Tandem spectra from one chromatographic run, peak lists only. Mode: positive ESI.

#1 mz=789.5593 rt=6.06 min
789.5601/1000|731.5911/218|184.0732/131|648.5077/98|604.5366/95|603.5327/39|751.5696/33|729.5249/30|730.5912/29|185.0751/26|730.5167/20|606.5127/18|692.4957/13|600.4966/13|729.4881/10|787.0181/8|776.5482/8|505.3575/8|186.0772/7|769.4666/7|647.5052/6

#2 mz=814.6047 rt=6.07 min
756.5504/1000|184.0730/236|629.5392/147|628.5383/56|673.5162/49

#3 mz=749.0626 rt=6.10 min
749.0662/1000|184.0727/99|719.5355/81|546.5188/54|528.5239/43|547.5210/43|732.5671/33|529.5038/32|708.4410/28|308.2924/24|708.4675/23|529.5273/21|528.4941/20|124.9955/19|732.5284/17|719.0504/16|719.5046/16|679.4670/16|262.2575/14|607.5175/14|746.6339/13|476.3062/13|475.7935/13|86.0970/13|547.5592/12|262.2644/10|359.2565/9|549.4789/9

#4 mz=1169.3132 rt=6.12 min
828.5427/1000|727.5728/395|726.5622/296|184.0722/225|803.5563/207|703.5675/194|829.5458/193|542.4763/149|728.5607/140|806.5504/134|777.5753/127|769.4482/127|727.5983/107|751.6092/100|725.5707/99|911.5238/83|804.5247/78|766.0579/76|725.5383/74|705.6063/73|829.5820/53|807.5640/52|807.5960/52|806.5776/52|765.5325/51|751.5743/50|728.5836/49|727.5427/49

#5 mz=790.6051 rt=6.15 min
732.5506/1000|184.0735/176|369.3518/121|404.3892/39

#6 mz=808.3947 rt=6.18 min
184.0733/1000|185.0761/438|186.0776/190|805.9789/146|125.0000/63|86.0977/26

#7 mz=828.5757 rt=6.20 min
769.4739/1000|645.4821/871|770.5628/160|623.4957/115|184.0730/51|806.5673/49|825.8912/49|807.5672/42|146.9816/33

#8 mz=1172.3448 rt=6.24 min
804.5429/1000|782.5634/533|780.5511/349|758.5607/322|1172.3346/246|805.5508/128|783.5640/83|184.0728/79|745.4783/78|759.5771/41|781.5482/39|770.5627/33|721.4716/27|621.4811/27|597.4756/26|806.5693/23|828.5424/22

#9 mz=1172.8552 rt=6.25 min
782.5640/1000|804.5432/381|780.5468/181|805.5495/176|758.5639/171|1172.8384/168|783.5681/103|781.5515/86|184.0725/86|806.5660/65|759.5681/59|745.4716/38

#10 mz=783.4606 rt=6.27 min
184.0726/1000|185.0750/367|781.0599/185|124.9999/103|184.9624/67|497.3401/45|184.8499/43|86.0976/43|496.3367/40|527.3293/23|166.0622/21

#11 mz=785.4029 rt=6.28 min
184.0729/1000|185.0757/413|186.0773/277|783.0554/61|187.0789/36|124.9991/30

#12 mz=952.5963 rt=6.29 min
758.5660/1000|952.5900/229|184.0731/103

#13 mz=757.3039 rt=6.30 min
184.0728/1000|185.0759/81|166.0620/26|186.0790/23

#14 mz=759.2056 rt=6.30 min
184.0735/1000|185.0759/218|125.0003/107|757.1373/90|184.9630/51|86.0980/49|496.3390/38|184.8512/38|756.1320/31|497.3404/24|166.0632/23

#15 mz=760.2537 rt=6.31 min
184.0735/1000|185.0762/443|186.0777/190|758.1343/82|125.0002/72|86.0978/34

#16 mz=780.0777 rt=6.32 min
759.5706/1000|758.5648/689|184.0731/614|760.5715/564|721.4723/347|597.4818/271|185.0763/78|575.5034/62|146.9810/26|761.5799/23

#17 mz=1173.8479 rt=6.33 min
758.5671/1000|782.5640/665|780.5505/644|808.5788/484|781.5458/390|830.5640/340|1173.8461/329|759.5726/310|831.5626/220|783.5708/212|184.0727/199|809.5893/107|806.5624/92|807.5641/57|832.5893/55|760.5701/45|721.4662/43|792.5804/36|805.5660/34|722.4784/31|804.5607/31|772.5001/30|809.5626/30|805.5380/29|832.5524/20|784.6100/20

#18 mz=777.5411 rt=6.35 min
777.5364/1000|502.3255/167|478.3259/128|575.4989/69|758.5612/59|649.4216/38|184.0737/36|737.4310/22|637.4178/20|664.2606/16|649.9379/16|623.4852/11|759.5624/11|772.5255/11|503.3365/10|490.2995/10|623.5221/10|636.5007/10|419.2549/9|478.2570/9|502.2522/9|521.3064/9|509.2927/9|640.2516/8|775.0380/8|772.4844/7|576.5103/7|162.9564/7

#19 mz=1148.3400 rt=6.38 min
780.5437/1000|758.5641/836|1148.3340/226|759.5803/93|721.4745/76|781.5351/59|184.0723/58|781.5693/57|746.5692/46|597.4825/31|759.5425/24

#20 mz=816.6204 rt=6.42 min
758.5665/1000|184.0736/168|808.5800/45

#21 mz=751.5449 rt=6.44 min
579.5311/1000|751.5367/677|610.5187/102|360.2583/53|361.2701/52|184.0751/42|392.2820/33|693.5432/28|746.5905/23

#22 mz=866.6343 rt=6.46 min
808.5828/1000|866.6367/177|184.0731/109

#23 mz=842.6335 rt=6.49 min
784.5821/1000|842.6346/150|184.0744/134

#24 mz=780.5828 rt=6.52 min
184.0732/1000|758.5640/710|759.5718/596|597.4842/101|721.4782/72|721.4518/39|639.5125/39|772.5862/37|185.0746/32|639.5377/32|760.5806/31|721.5073/24|575.5172/23|754.5832/21|778.1017/21

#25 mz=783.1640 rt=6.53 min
184.0730/1000|185.0755/99|124.9995/26

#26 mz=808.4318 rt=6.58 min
184.0730/1000|805.9888/193|124.9999/81|184.9627/61|524.3687/46|86.0976/33|625.5125/24|185.1687/23

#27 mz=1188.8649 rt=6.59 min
784.5814/1000|808.5775/604|785.5851/568|809.5805/338|766.5685/334|767.5757/222|810.5917/210|184.0726/178|786.5888/105|792.5836/95|793.5880/87|768.5756/82|796.5800/81|811.5997/71|806.5603/62|772.5800/60|807.5651/54|758.5678/52|773.5883/36|834.5936/36|797.5805/33|792.6136/29|783.5661/27|734.5710/24|774.5739/23|787.5969/21|782.5596/21

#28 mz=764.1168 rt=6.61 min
579.5334/1000|705.4799/281|623.5104/174|184.0738/87|581.4879/68|559.4973/37|146.9805/35|705.5308/34|734.5551/29|755.5775/26|694.4993/24|735.4633/23|253.2599/23|743.5633/20|721.4705/20

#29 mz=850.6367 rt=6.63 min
792.5891/1000|850.6361/203|184.0729/126

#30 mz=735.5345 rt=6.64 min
184.0734/1000|185.0759/362|733.2092/102|124.9999/53|86.0975/25|497.3409/21

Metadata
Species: Homo sapiens
Study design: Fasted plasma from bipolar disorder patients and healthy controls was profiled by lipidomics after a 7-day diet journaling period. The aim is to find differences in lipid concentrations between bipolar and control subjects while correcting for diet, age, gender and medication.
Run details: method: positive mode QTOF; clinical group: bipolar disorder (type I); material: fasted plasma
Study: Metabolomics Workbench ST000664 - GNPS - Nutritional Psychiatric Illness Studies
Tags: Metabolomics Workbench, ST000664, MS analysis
